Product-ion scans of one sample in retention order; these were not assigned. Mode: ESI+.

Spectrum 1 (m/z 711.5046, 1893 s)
# MZ	INTENSITY
133.0830	23
299.2540	68
313.3061	50
357.3365	42
523.4626	34
573.4056	28
591.4032	29
702.9897	26
703.4896	22
711.5063	100

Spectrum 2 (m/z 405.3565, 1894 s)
# MZ	INTENSITY
133.1073	30
259.2628	27
270.0334	65
283.2654	100
285.1338	35
303.1771	30
356.1995	41
377.1182	27
402.1277	27
403.2700	44

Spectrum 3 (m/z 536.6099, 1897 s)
# MZ	INTENSITY
283.2667	4
284.3246	7
298.3436	5
361.2227	3
519.3196	3
520.3229	3
534.3470	6
534.4664	3
534.5956	8
536.6070	100

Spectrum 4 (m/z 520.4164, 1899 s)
# MZ	INTENSITY
268.3061	2
270.0752	3
270.3109	14
288.0866	3
298.3454	18
299.3446	2
309.2774	100
310.2811	17
311.2901	2
518.3776	3

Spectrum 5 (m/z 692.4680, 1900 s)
# MZ	INTENSITY
299.2540	73
309.2838	100
313.3069	53
359.0631	35
432.0923	64
433.0874	84
434.0827	77
689.1969	52
689.9951	54
690.1956	60

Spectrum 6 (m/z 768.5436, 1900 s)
# MZ	INTENSITY
95.0783	35
101.0672	100
283.2977	27
353.2112	27
357.7745	25
498.3716	25
548.3357	25
578.5304	25
765.5250	27
766.5238	50

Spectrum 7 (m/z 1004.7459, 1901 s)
# MZ	INTENSITY
115.0734	8
157.1176	4
316.1334	5
395.3302	4
421.1084	4
477.3223	4
537.2325	4
613.4176	4
757.5443	4
1004.7393	100

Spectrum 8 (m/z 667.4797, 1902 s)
# MZ	INTENSITY
133.0838	17
283.2598	91
284.2714	16
309.1960	13
311.2907	100
312.2995	10
313.3090	14
357.3351	19
658.9678	15
659.4579	15

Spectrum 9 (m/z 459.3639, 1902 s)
# MZ	INTENSITY
107.0891	59
293.1939	47
309.2724	100
310.2794	44
315.2397	36
342.1747	36
363.3053	45
401.2239	47
457.3332	86
457.5116	56

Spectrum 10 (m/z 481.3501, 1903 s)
# MZ	INTENSITY
174.1350	2
283.1703	7
309.2744	2
363.1396	3
405.2169	2
439.1306	13
441.1291	4
479.3130	3
479.4410	2
481.3478	100

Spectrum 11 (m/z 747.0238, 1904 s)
# MZ	INTENSITY
283.2922	41
295.6801	31
341.3412	51
342.3471	31
383.3640	27
399.3737	28
515.4578	25
744.5773	100
745.5225	87
747.0305	54

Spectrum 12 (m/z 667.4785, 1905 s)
# MZ	INTENSITY
133.0867	29
283.2644	87
309.1946	18
311.2931	100
312.2956	26
313.3062	36
353.2144	26
357.3357	25
658.9645	16
667.4736	22

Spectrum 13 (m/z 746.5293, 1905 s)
# MZ	INTENSITY
130.0376	21
133.0792	41
280.2198	24
283.2948	61
291.2139	28
341.3385	100
342.3471	23
427.3983	20
457.4207	27
744.5854	90

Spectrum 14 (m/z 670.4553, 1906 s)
# MZ	INTENSITY
133.0863	8
283.2664	43
284.2647	11
309.1864	7
311.2963	52
312.2935	22
313.3070	12
327.1927	6
659.4638	6
668.6151	100

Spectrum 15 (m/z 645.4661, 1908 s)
# MZ	INTENSITY
133.0844	76
265.1664	43
309.1926	40
313.3072	100
319.7666	28
341.7733	43
357.3311	72
524.8250	28
627.4596	27
645.4622	61

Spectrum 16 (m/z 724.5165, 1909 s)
# MZ	INTENSITY
111.1059	26
133.0852	36
297.2768	100
339.3242	26
359.0378	38
383.3362	26
537.4931	59
711.5223	49
716.4847	36
722.4870	100

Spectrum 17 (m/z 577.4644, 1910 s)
# MZ	INTENSITY
97.0593	22
182.1133	21
369.3586	22
390.2459	24
394.1759	22
525.4201	22
542.4344	29
546.7266	24
574.4891	25
575.4393	100

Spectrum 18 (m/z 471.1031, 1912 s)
# MZ	INTENSITY
116.0507	21
128.1396	2
268.0398	4
286.0359	7
288.0342	4
309.0419	3
468.4516	3
469.3025	4
469.4634	2
471.1018	100

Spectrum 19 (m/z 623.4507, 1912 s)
# MZ	INTENSITY
133.0877	38
265.1685	57
309.2035	47
313.3107	100
327.1888	60
353.2159	52
357.3423	66
397.2447	68
571.4271	40
623.4565	40

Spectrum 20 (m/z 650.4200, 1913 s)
# MZ	INTENSITY
266.2512	7
307.2591	15
309.2772	100
310.2888	25
375.1989	7
616.4186	7
617.4414	8
618.3721	7
635.4538	18
648.4814	10

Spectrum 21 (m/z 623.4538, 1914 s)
# MZ	INTENSITY
133.0863	85
265.1588	68
309.1888	76
313.3150	92
327.2014	58
357.3315	100
358.3386	60
397.2399	60
547.3405	61
621.4095	71

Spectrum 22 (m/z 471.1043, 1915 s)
# MZ	INTENSITY
116.0529	5
283.1761	2
286.0306	7
288.0331	3
309.0455	3
397.1530	2
431.1628	2
468.4317	5
469.2745	7
471.1041	100

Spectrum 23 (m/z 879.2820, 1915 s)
# MZ	INTENSITY
116.0512	5
128.1397	1
288.0332	2
397.1607	1
471.1025	39
472.1064	21
473.1010	100
474.1022	29
475.0981	6

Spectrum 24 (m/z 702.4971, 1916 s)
# MZ	INTENSITY
133.0785	25
329.2989	26
339.3164	42
383.3525	36
504.3317	29
683.5377	39
684.5215	29
685.4915	32
694.4977	31
700.5389	100

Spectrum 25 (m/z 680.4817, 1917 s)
# MZ	INTENSITY
285.0090	6
295.1015	4
299.0599	10
341.0179	7
355.0687	32
356.0661	4
359.0281	15
418.9932	4
429.0872	100
430.0890	10

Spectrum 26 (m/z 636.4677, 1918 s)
# MZ	INTENSITY
117.0885	53
283.2602	90
291.2161	80
297.2778	100
311.2934	91
349.2647	46
407.2932	78
623.5111	32
634.4488	73
636.4640	35

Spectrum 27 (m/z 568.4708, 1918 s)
# MZ	INTENSITY
130.1549	24
301.2724	100
302.2751	20
359.3101	29
371.2327	61
551.4664	40
565.4221	33
566.4628	25
566.5814	42
568.4753	34

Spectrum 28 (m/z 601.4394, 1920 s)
# MZ	INTENSITY
133.0849	26
313.3088	33
357.3379	22
397.2519	33
540.3398	71
541.3346	33
554.3519	27
570.3826	22
572.3671	100
573.3658	44

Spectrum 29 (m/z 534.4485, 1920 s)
# MZ	INTENSITY
284.3284	5
296.3155	1
298.3438	3
299.3412	1
411.2471	1
504.2697	1
517.3943	1
531.4421	1
532.4594	3
534.4468	100

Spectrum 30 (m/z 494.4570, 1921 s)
# MZ	INTENSITY
109.0953	40
130.0393	74
283.1687	100
341.3370	34
352.1085	29
441.3491	35
460.3599	37
475.4280	28
479.3753	33
492.4499	58

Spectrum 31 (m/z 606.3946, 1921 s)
# MZ	INTENSITY
307.2578	11
309.2758	86
310.2793	12
355.0732	35
541.3728	11
573.3828	20
574.3880	16
603.4179	94
604.4177	56
606.3925	100

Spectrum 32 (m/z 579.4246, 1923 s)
# MZ	INTENSITY
89.0556	22
133.0891	41
283.2561	35
309.1834	43
313.3050	100
327.1948	35
357.3405	64
397.2508	48
577.3298	25
577.4722	28

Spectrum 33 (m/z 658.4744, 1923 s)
# MZ	INTENSITY
95.0794	36
111.1098	35
330.3108	35
353.2283	34
383.3454	78
459.2865	100
471.0948	38
639.4950	54
642.4624	50
656.4995	36

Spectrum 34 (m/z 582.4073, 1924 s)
# MZ	INTENSITY
117.0879	85
133.0849	100
254.1514	41
309.1923	41
313.3094	60
314.3185	41
327.2030	59
357.3283	50
371.2241	51
459.2878	47

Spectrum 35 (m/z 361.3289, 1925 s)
# MZ	INTENSITY
103.0472	41
116.0471	58
286.1433	41
286.2885	42
302.1527	40
312.2228	52
312.3197	40
318.1281	81
330.2378	43
359.2080	100

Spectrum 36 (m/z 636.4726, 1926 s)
# MZ	INTENSITY
109.0992	30
117.0915	78
283.2628	73
291.2193	80
311.2911	100
349.2471	48
383.3562	27
407.3030	72
465.3311	40
634.4515	31

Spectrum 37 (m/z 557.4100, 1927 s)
# MZ	INTENSITY
133.0842	99
313.3042	100
353.2239	90
357.3430	63
371.2181	73
539.4230	72
540.4130	49
554.5442	76
555.3502	42
555.5598	69

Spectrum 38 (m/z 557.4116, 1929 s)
# MZ	INTENSITY
117.0883	39
133.0886	79
265.1631	47
313.3051	72
357.3338	100
358.3431	42
371.2224	70
428.2591	40
547.3293	42
554.5464	58

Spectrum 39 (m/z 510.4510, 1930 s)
# MZ	INTENSITY
95.0852	30
97.0597	32
107.0828	22
254.2469	73
255.2545	21
297.2796	96
298.2831	38
471.1008	100
494.4489	54
508.5662	83

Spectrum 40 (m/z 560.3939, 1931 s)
# MZ	INTENSITY
97.1001	64
133.0884	100
283.1725	54
309.1852	61
313.3008	55
314.3131	89
357.3318	55
403.2563	48
558.3756	51
558.5035	70

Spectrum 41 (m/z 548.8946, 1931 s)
# MZ	INTENSITY
132.0838	15
291.2628	19
296.3238	33
297.2954	20
298.3502	100
403.2390	15
529.3792	14
530.3673	14
546.5015	47
547.3369	26

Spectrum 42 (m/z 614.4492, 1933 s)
# MZ	INTENSITY
101.0672	25
133.0841	34
383.3423	30
412.3617	39
415.2572	100
425.3378	28
595.4744	28
596.4633	47
597.4587	60
612.4971	59

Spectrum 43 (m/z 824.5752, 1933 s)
# MZ	INTENSITY
298.7516	37
309.2778	100
313.7443	40
325.1876	30
387.2239	34
402.3063	34
407.2981	41
411.3095	31
807.4498	35
824.5648	100

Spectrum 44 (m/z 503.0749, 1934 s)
# MZ	INTENSITY
91.0524	32
116.0518	33
248.0873	33
330.2830	33
360.1960	32
377.2470	44
469.2829	31
485.3451	47
500.4215	45
501.3805	100

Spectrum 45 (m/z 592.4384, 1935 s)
# MZ	INTENSITY
97.0970	44
310.3203	100
327.3328	47
334.2468	43
371.2283	36
540.4268	44
557.4260	65
573.3900	50
575.4116	49
590.4498	73

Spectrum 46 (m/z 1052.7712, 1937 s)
# MZ	INTENSITY
85.0932	61
133.0853	100
177.0971	65
277.2281	51
465.3687	55
479.3774	48
526.4726	55
577.4884	47
604.5465	75
886.8007	62

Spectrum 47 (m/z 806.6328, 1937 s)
# MZ	INTENSITY
283.3025	27
341.3507	100
342.3375	50
369.3610	25
389.2711	19
399.3777	37
407.2931	29
420.7995	20
429.2730	20
458.4388	26

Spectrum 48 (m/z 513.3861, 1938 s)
# MZ	INTENSITY
100.0650	26
133.0874	76
309.1933	60
313.3098	66
327.2064	42
357.3315	43
471.1054	100
473.0972	51
474.1183	41
503.2984	45

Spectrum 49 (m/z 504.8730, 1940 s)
# MZ	INTENSITY
116.0455	95
141.0823	67
299.1435	69
359.2009	72
390.2980	73
431.3784	73
434.3311	69
476.2683	76
491.4236	79
502.3494	100

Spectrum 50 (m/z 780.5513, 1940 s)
# MZ	INTENSITY
117.0899	61
176.0905	33
278.7277	34
279.7099	39
308.7380	56
309.2939	41
328.7379	100
428.2873	39
486.3450	35
766.5084	34

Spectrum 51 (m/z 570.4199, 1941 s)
# MZ	INTENSITY
111.1112	22
133.0834	42
371.2252	100
397.2493	24
425.3203	28
428.2507	27
503.2937	22
553.4405	22
555.4319	25
568.5264	27

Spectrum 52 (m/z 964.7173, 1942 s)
# MZ	INTENSITY
117.0940	10
353.2103	13
369.7884	14
418.1378	12
802.6467	11
804.0712	13
828.1633	12
948.6841	42
949.6920	15
964.7228	100

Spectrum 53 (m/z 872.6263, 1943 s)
# MZ	INTENSITY
281.2116	57
291.2122	69
346.2657	83
367.2978	69
369.3654	100
439.3029	69
521.3972	59
627.4147	63
741.4360	60
858.5789	63

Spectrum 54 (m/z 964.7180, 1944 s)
# MZ	INTENSITY
133.0821	9
134.0857	7
295.2359	7
369.2607	9
382.8170	6
486.2953	6
615.4650	7
847.9248	7
948.6880	11
964.7189	100

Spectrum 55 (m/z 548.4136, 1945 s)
# MZ	INTENSITY
111.1174	14
265.1540	20
298.3495	100
309.2765	32
339.3116	13
354.1997	12
416.2661	15
529.3716	31
545.4825	22
546.5100	50

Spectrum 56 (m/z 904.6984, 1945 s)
# MZ	INTENSITY
127.0806	84
255.1405	69
278.1049	69
308.1970	84
313.0976	100
325.3639	79
327.3831	72
371.2016	78
380.2205	74
717.3345	72

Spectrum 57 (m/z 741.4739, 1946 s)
# MZ	INTENSITY
309.2826	24
310.2662	7
341.3522	7
427.4274	6
541.3862	7
551.4932	11
723.5089	18
727.5310	6
739.5314	17
741.4732	100

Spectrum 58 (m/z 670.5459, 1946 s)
# MZ	INTENSITY
101.0592	20
131.1079	20
302.2739	19
311.2841	45
345.3054	56
364.3185	23
459.2913	21
653.4810	29
668.6152	69
670.5457	100

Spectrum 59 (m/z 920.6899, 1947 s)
# MZ	INTENSITY
169.2008	77
336.7801	56
400.2224	62
401.3679	54
442.2697	71
589.4625	81
739.4088	58
878.5591	65
904.6495	85
905.6785	100

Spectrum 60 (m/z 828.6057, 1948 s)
# MZ	INTENSITY
109.0943	9
133.0828	14
269.2320	9
273.2503	9
283.3085	15
284.3137	9
341.3399	22
367.7469	10
399.3828	10
828.6044	100

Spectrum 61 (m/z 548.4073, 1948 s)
# MZ	INTENSITY
109.0870	6
133.0879	10
283.1724	8
297.2830	6
298.3426	100
299.3473	29
309.1813	9
529.3505	9
530.3763	7
546.4925	31

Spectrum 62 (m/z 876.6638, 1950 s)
# MZ	INTENSITY
324.2288	9
328.7529	8
337.2400	9
341.3328	11
357.3182	11
358.3324	11
471.1027	100
472.1113	28
473.0932	19
860.6138	10

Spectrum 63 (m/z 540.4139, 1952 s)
# MZ	INTENSITY
130.1617	8
233.1681	8
283.2689	10
327.1925	26
356.2124	12
371.2770	7
524.4325	7
537.6190	100
538.2961	11
538.6140	45

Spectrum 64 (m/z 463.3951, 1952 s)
# MZ	INTENSITY
102.1197	24
105.0686	22
133.0766	65
173.1520	26
297.2755	100
307.2513	24
424.1672	26
425.1533	23
447.3881	37
461.3701	48

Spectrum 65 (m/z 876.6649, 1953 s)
# MZ	INTENSITY
133.0860	31
471.1006	100
471.2654	10
473.0908	23
637.3759	10
859.6064	9
860.6411	53
861.6493	46
862.6284	12
876.6722	9

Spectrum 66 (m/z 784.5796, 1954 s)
# MZ	INTENSITY
171.1454	4
291.2035	3
309.2792	6
341.1719	2
349.7849	2
369.3688	3
512.3768	2
580.5595	2
767.5390	3
784.5742	100

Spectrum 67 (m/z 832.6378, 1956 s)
# MZ	INTENSITY
299.0633	9
309.1884	6
355.0646	11
359.0303	7
371.0960	10
372.0990	8
815.6089	12
816.6073	27
817.6083	11
832.6317	100

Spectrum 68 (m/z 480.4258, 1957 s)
# MZ	INTENSITY
109.1007	20
271.2543	19
329.3054	100
330.3162	19
439.1389	73
441.1312	38
463.3751	33
465.3976	27
466.3763	23
478.4364	46

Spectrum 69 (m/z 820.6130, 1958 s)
# MZ	INTENSITY
99.0744	15
283.2917	20
302.2660	17
312.2899	15
328.7624	17
353.8056	25
399.3704	20
423.3000	16
803.6005	17
820.6071	100

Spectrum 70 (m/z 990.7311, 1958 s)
# MZ	INTENSITY
293.3040	22
353.2401	26
434.2835	53
498.2309	24
576.3337	22
825.4909	23
949.0795	22
949.2722	28
974.8684	22
990.7366	100

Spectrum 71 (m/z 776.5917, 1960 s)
# MZ	INTENSITY
117.0917	6
283.2906	14
299.7347	6
341.3352	20
573.5186	5
647.4347	11
648.4246	7
759.5620	9
760.5535	9
776.5863	100

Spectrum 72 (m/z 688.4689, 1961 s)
# MZ	INTENSITY
357.0760	20
421.3016	42
429.0833	23
430.0901	43
431.0909	52
461.3197	63
617.4067	37
635.4147	100
636.4169	40
686.1964	29

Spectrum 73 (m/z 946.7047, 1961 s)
# MZ	INTENSITY
97.0588	100
109.0943	83
255.2240	98
339.2861	100
352.2389	85
493.3469	73
558.3355	85
635.5472	88
777.4814	79
931.6628	73

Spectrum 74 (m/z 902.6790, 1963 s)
# MZ	INTENSITY
110.1011	67
115.0764	73
341.3335	62
477.3389	71
484.3544	58
548.8477	54
596.2775	72
829.4677	44
888.6453	100
897.1160	46

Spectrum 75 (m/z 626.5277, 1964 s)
# MZ	INTENSITY
283.2682	20
301.2729	100
311.2982	17
312.2993	14
319.2833	26
415.2475	36
417.3561	15
609.4796	28
611.4878	13
626.5198	77

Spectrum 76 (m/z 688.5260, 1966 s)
# MZ	INTENSITY
429.0860	16
430.0858	17
431.0847	18
461.3244	15
559.3826	37
560.3961	11
635.4180	19
671.5127	13
686.2014	18
688.5348	100

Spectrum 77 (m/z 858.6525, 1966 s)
# MZ	INTENSITY
95.0755	28
341.3253	27
344.7043	26
397.2342	26
407.3002	25
465.3339	30
832.5356	45
842.6377	100
843.6066	39
858.6622	51

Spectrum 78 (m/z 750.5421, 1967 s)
# MZ	INTENSITY
97.0979	3
283.3061	4
317.2066	4
341.3484	10
399.3686	4
457.4303	3
729.5442	3
747.5853	13
748.5568	5
750.5370	100

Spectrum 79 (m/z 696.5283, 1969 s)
# MZ	INTENSITY
171.1387	6
309.1799	5
309.2804	7
310.2821	5
313.3033	9
357.3409	11
459.2835	7
683.5267	73
694.4777	4
696.5233	100

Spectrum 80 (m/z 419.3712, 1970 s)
# MZ	INTENSITY
99.0642	27
264.1793	23
295.2250	68
296.2350	45
330.1667	18
339.2114	20
346.2693	25
349.2456	20
365.3033	100
403.3359	18

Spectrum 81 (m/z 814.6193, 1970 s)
# MZ	INTENSITY
109.1150	8
311.3193	10
324.7219	8
328.7448	18
392.7894	9
547.3364	8
797.6324	16
798.5884	43
799.6199	24
814.6233	100

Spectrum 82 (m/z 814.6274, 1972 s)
# MZ	INTENSITY
283.3007	9
341.3154	8
415.8169	12
549.4252	7
551.5029	9
797.5887	25
798.6017	33
799.5862	16
800.6149	7
814.6260	100

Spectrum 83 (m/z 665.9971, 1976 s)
# MZ	INTENSITY
117.0869	58
272.2011	16
291.2099	37
298.7400	26
405.3113	16
407.2926	22
465.3492	16
523.4036	20
662.4960	28
663.4919	100

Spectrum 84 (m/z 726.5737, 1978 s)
# MZ	INTENSITY
353.2100	3
383.3512	5
411.3499	2
459.2821	5
709.5435	36
710.5466	19
711.5393	3
712.5679	5
724.5136	4
726.5710	100

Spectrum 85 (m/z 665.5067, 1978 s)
# MZ	INTENSITY
117.0939	41
283.2935	33
291.2089	32
298.7321	59
407.3062	60
408.3026	33
465.3435	39
466.3279	32
662.4933	80
663.4827	100

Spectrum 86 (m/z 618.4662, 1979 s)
# MZ	INTENSITY
99.0077	2
110.1121	2
393.3598	3
411.2859	2
460.2291	5
473.0985	3
583.3912	3
598.4788	5
616.4730	6
618.4598	100

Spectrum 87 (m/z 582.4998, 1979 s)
# MZ	INTENSITY
97.0595	25
275.2560	27
315.2817	100
316.2799	28
357.3527	28
369.3810	27
371.2238	77
402.3547	25
565.4612	34
580.4677	51

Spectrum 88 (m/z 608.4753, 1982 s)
# MZ	INTENSITY
309.2773	17
313.3098	5
355.0695	9
356.0705	5
357.3354	8
371.2281	19
551.4374	4
595.4766	100
606.4695	4
608.4710	33

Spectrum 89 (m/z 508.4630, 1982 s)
# MZ	INTENSITY
110.1210	24
147.1111	20
251.1875	22
283.2643	91
284.2601	71
296.2328	25
310.2853	23
310.8239	26
423.3060	25
506.4785	100

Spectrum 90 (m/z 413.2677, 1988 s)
# MZ	INTENSITY
105.0655	50
259.2416	49
271.1063	35
280.2340	35
301.1364	100
302.2071	50
330.2156	38
340.1966	47
371.2984	47
411.4619	43

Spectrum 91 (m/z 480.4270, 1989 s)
# MZ	INTENSITY
127.1455	5
133.0821	9
283.1717	4
313.3162	17
357.3432	6
441.1331	6
463.4014	100
464.4013	29
465.3859	10
478.4414	12

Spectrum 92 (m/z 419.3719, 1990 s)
# MZ	INTENSITY
103.0557	34
105.0632	63
123.0759	33
277.2123	31
295.2208	100
344.2186	38
365.2980	44
378.3198	44
383.3028	39
403.4280	36

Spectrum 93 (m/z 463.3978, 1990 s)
# MZ	INTENSITY
102.1265	14
107.0759	12
131.0445	10
283.2619	100
323.2484	11
404.2279	10
419.3680	17
420.3852	10
423.1562	10
461.3974	17

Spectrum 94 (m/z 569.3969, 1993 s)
# MZ	INTENSITY
313.3109	12
327.1971	12
357.3266	9
371.2275	8
411.3655	11
551.4547	21
552.4539	18
553.4149	4
566.4742	4
569.3990	100

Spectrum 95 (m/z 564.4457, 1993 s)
# MZ	INTENSITY
297.1266	32
309.2707	46
327.2011	35
352.2041	35
533.3669	32
548.4458	35
551.4438	100
561.5685	32
562.4109	55
562.5100	83

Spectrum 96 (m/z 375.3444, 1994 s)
# MZ	INTENSITY
274.1406	40
288.0355	43
304.7029	46
320.1958	32
344.2658	50
348.1755	40
351.1544	100
353.1419	65
372.2555	31
373.2440	43

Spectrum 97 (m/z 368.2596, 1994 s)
# MZ	INTENSITY
99.0245	6
105.0757	1
126.0372	27
130.1616	2
264.1250	2
268.1887	2
282.0804	2
335.2631	1
366.2817	5
368.2604	100

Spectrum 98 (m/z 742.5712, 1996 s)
# MZ	INTENSITY
291.2122	5
309.2865	5
311.2942	100
312.2967	23
313.3007	8
725.5389	23
726.5522	7
727.5576	15
740.5588	9
742.5662	63

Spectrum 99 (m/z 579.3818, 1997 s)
# MZ	INTENSITY
89.0529	39
105.0825	37
285.3127	46
311.2911	42
373.3223	56
550.7968	40
565.4694	100
576.5298	68
577.3859	64
577.5150	63

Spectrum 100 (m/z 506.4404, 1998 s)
# MZ	INTENSITY
93.0344	39
111.1222	53
125.1344	28
130.1561	81
263.1707	37
352.2838	39
454.3109	43
489.4128	95
490.4001	97
504.4624	100

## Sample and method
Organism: Bacteria (unidentified marine isolate)
Mass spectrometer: micrOTOF-Q II
Run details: insecticidal activity class: C; medium: A1 liquid medium; material: bacterial culture extract; extract: ethyl acetate; method: C18 reverse phase, ESI positive, micrOTOF-Q II
Study: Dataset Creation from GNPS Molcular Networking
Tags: Marine, Bacteria
